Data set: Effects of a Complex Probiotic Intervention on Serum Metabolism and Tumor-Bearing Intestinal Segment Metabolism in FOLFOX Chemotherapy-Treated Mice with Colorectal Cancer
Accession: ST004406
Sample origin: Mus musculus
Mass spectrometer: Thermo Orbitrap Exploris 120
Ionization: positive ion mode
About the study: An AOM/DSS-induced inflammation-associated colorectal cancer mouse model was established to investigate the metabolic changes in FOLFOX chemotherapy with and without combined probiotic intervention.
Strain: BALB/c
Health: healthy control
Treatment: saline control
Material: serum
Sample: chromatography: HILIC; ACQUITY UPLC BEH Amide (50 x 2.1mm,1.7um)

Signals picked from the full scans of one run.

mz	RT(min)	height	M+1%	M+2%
188.992	3.78	6.4e5	-	-
365.070	3.78	4.5e5	-	-
360.125	3.78	3.3e5	-	-
533.121	3.78	2.2e5	-	-
421.133	3.78	2.2e5	-	-
434.128	3.78	2.2e5	-	-
227.081	3.78	2.0e5	-	-
167.010	3.78	1.5e5	-	-
184.980	3.79	1.9e5	-	-
570.459	3.79	1.0e5	-	-
590.182	3.79	8.8e4	-	-
98.975	3.79	8.7e4	-	-
145.109	3.79	6.9e4	-	-
208.181	3.79	6.5e4	-	-
169.058	3.80	1.7e6	5	-
106.050	3.80	6.5e5	-	-
185.032	3.80	4.0e5	-	-
147.084	3.80	1.7e5	-	-
203.114	3.80	1.6e5	-	-
152.032	3.80	1.5e5	-	-
359.092	3.80	1.4e5	-	-
95.060	3.80	1.2e5	-	-
129.066	3.80	9.2e4	-	-
85.048	3.80	7.7e4	-	-
143.093	3.80	7.4e4	-	-
212.101	3.80	6.0e4	-	-
248.113	3.81	2.5e6	-	-
216.063	3.81	1.1e6	-	-
238.045	3.81	3.9e5	-	-
260.027	3.81	2.9e5	-	-
176.093	3.81	2.9e5	-	-
172.083	3.81	2.1e5	-	-
430.162	3.81	2.0e5	-	-
151.048	3.81	1.5e5	-	-
288.088	3.81	1.4e5	-	-
188.082	3.81	1.1e5	-	-
177.025	3.81	1.1e5	-	-
477.171	3.81	1.0e5	-	-
211.144	3.81	9.1e4	-	-
188.035	3.81	8.6e4	-	-
125.082	3.81	7.8e4	-	-
147.066	3.81	7.8e4	-	-
171.089	3.81	7.3e4	-	-
446.136	3.81	7.0e4	-	-
198.112	3.81	6.2e4	-	-
130.056	3.81	6.1e4	-	-
133.061	3.83	5.3e5	-	-
225.208	3.83	5.1e5	-	-
359.125	3.83	4.4e5	-	-
70.065	3.83	3.7e5	-	-
365.106	3.83	3.0e5	-	-
332.171	3.83	2.9e5	-	-
87.055	3.83	1.7e5	-	-
126.103	3.83	1.4e5	-	-
246.134	3.83	1.3e5	-	-
459.288	3.83	1.3e5	54	-
141.077	3.83	1.1e5	-	-
215.139	3.83	1.0e5	-	-
96.056	3.83	9.9e4	-	-
190.098	3.83	9.8e4	-	-
139.062	3.83	8.2e4	-	-
116.082	3.83	8.1e4	-	-
253.015	3.83	7.5e4	-	-
159.088	3.83	7.4e4	-	-
130.055	3.83	7.2e4	-	-
457.162	3.83	6.3e4	-	-
234.918	3.83	6.0e4	-	-
150.014	3.83	5.8e4	-	-
113.082	3.84	1.9e5	-	-
91.050	3.84	1.1e5	-	-
381.080	3.84	6.7e4	-	-
159.077	3.85	3.2e6	-	-
220.067	3.85	4.6e5	-	-
113.071	3.85	2.7e5	-	-
288.144	3.85	2.7e5	-	-
236.041	3.85	8.9e4	-	-
388.118	3.85	8.7e4	-	-
177.100	3.85	7.5e4	-	-
288.228	3.85	7.1e4	-	-
141.066	3.85	7.0e4	-	-
158.093	3.85	6.9e4	-	-
214.059	3.87	1.2e6	6	7
383.204	3.87	2.9e5	19	-
115.087	3.87	1.7e5	-	-
147.070	3.87	1.0e5	-	-
265.116	3.87	7.4e4	-	-
178.058	3.87	7.1e4	-	-
165.066	3.87	6.8e4	-	-
181.058	3.87	6.0e4	-	-
148.061	3.88	2.5e6	6	-
175.072	3.88	1.8e6	-	-
136.064	3.88	4.7e5	-	-
89.055	3.88	2.6e5	-	-
220.020	3.88	1.7e5	-	-
198.038	3.88	1.5e5	-	-
107.065	3.88	1.4e5	-	-
229.130	3.88	1.1e5	-	-
192.024	3.88	9.5e4	-	-
155.043	3.88	8.7e4	-	-
153.071	3.88	7.8e4	-	-
276.144	3.89	2.0e6	-	-
128.071	3.89	1.2e6	-	-
357.214	3.89	9.8e5	17	-
203.139	3.89	8.0e5	10	-
309.130	3.89	3.4e5	-	-
214.006	3.89	1.3e5	-	-
331.112	3.89	1.1e5	-	-
138.974	3.89	1.0e5	-	-
134.081	3.89	7.4e4	-	-
225.121	3.91	1.6e5	-	-
156.102	3.92	7.2e5	-	-
176.067	3.92	4.1e5	-	-
334.186	3.92	3.6e5	-	-
218.125	3.92	2.2e5	-	-
282.156	3.94	1.0e5	-	-
184.074	3.95	1.0e6	-	-
256.095	3.95	7.9e5	13	-
280.035	3.95	4.8e5	-	-
278.077	3.95	4.6e5	-	-
286.043	3.95	4.3e5	-	-
266.160	3.95	1.8e5	-	-
294.051	3.95	1.5e5	-	-
220.118	3.95	9.5e4	-	-
262.982	3.95	6.2e4	-	-
260.172	3.96	9.8e4	-	-
306.155	3.98	4.9e5	-	-
219.098	3.98	3.2e5	-	-
263.112	4.00	7.5e5	-	-
121.069	4.00	4.7e5	-	-
212.103	4.00	3.5e5	-	-
285.094	4.00	3.1e5	-	-
197.140	4.00	2.7e5	-	-
468.294	4.00	1.5e5	-	-
281.049	4.00	1.5e5	-	-
370.072	4.00	7.0e4	-	-
261.145	4.02	2.4e6	-	-
268.141	4.02	4.0e5	-	-
213.124	4.02	2.2e5	-	-
245.113	4.02	2.0e5	-	-
314.124	4.02	1.9e5	-	-
301.068	4.02	6.6e4	-	-
246.145	4.03	4.9e5	-	-
286.140	4.03	2.5e5	-	-
144.928	4.03	1.3e5	-	-
246.156	4.03	7.0e4	-	-
207.098	4.05	2.6e5	-	-
289.072	4.05	7.0e4	-	-
252.157	4.05	6.8e4	-	-
316.189	4.05	6.5e4	-	-
227.114	4.06	2.0e6	9	-
249.096	4.06	3.5e5	-	-
210.088	4.06	2.1e5	-	-
266.173	4.06	1.2e5	-	-
301.141	4.06	1.2e5	-	-
232.129	4.06	7.8e4	-	-
250.178	4.07	1.8e5	-	-
429.211	4.07	1.0e5	-	-
107.967	4.07	1.0e5	-	-
245.125	4.07	9.1e4	-	-
140.093	4.07	7.9e4	-	-
156.088	4.07	7.6e4	-	-
229.119	4.09	1.7e6	10	-
122.081	4.09	7.5e5	-	-
133.097	4.09	3.6e5	-	-
189.160	4.09	3.5e5	-	-
275.135	4.09	1.2e5	-	-
137.107	4.09	1.2e5	-	-
255.145	4.09	1.0e5	-	-
83.060	4.10	1.0e6	-	-
110.071	4.10	3.2e5	-	-
259.140	4.10	5.9e4	-	-
205.082	4.11	1.4e6	7	-
295.096	4.11	2.3e5	-	-
249.108	4.11	2.1e5	-	-
152.071	4.11	1.5e5	-	-
188.055	4.11	1.5e5	24	-
231.098	4.11	1.2e5	-	-
147.069	4.11	9.0e4	-	-
144.982	4.13	6.0e5	-	-
133.061	4.13	5.7e5	-	-
276.196	4.13	5.4e5	18	-
137.983	4.13	4.0e5	-	-
144.066	4.13	3.4e5	-	-
332.157	4.13	2.7e5	-	-
146.981	4.13	2.6e5	-	-
310.176	4.13	2.4e5	-	-
134.045	4.13	2.2e5	-	-
257.933	4.13	1.7e5	-	-
220.916	4.13	1.6e5	-	-
226.180	4.13	1.5e5	-	-
277.180	4.13	1.1e5	-	-
240.906	4.13	1.1e5	-	-
88.039	4.13	9.3e4	-	-
218.975	4.13	8.8e4	-	-
142.939	4.14	7.3e5	-	-
158.913	4.14	2.0e5	-	-
191.066	4.14	9.6e4	-	-
340.865	4.14	7.2e4	-	-
82.065	4.14	6.9e4	-	-
234.185	4.14	6.5e4	-	-
